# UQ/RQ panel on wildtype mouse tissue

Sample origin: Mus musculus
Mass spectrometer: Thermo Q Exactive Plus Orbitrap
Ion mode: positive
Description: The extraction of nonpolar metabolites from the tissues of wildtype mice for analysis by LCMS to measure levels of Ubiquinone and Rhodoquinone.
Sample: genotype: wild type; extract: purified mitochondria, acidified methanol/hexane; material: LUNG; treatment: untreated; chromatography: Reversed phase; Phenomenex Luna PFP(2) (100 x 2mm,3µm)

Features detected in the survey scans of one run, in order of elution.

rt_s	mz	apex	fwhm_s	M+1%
376	732.722	1.5e4	10	48
376	855.755	1.5e4	6	-
377	727.580	1.5e4	7	-
377	684.568	1.4e4	11	48
378	742.618	1.8e4	9	-
379	645.509	1.8e4	5	-
379	976.833	1.7e4	6	72
379	728.586	1.6e4	14	-
379	979.785	1.4e4	7	-
379	988.699	1.8e4	4	-
380	939.761	2.0e4	9	-
380	746.557	2.0e4	10	-
380	777.586	2.0e4	5	-
380	693.469	1.9e4	14	-
380	667.606	1.8e4	10	-
380	916.729	1.5e4	6	-
380	913.732	2.7e4	11	-
380	704.520	2.3e4	73	-
380	744.584	1.6e4	12	-
380	726.463	1.6e4	6	-
380	687.547	1.4e4	62	-
381	626.581	2.7e4	23	42
381	661.498	2.2e4	4	-
381	608.603	1.9e4	9	-
381	692.615	1.4e4	25	60
382	757.469	1.6e4	6	-
382	885.698	1.4e4	4	-
382	936.673	2.7e4	5	-
383	961.696	4.9e4	15	84
383	650.642	2.2e4	33	-
383	659.513	1.8e4	12	-
383	733.547	1.7e4	58	-
383	648.461	1.5e4	5	-
383	703.533	1.4e4	24	-
383	645.497	2.2e4	18	-
383	793.577	1.6e4	4	-
383	856.749	1.5e4	3	-
383	749.544	1.4e4	12	-
384	734.740	3.7e4	6	-
384	881.772	3.4e4	12	61
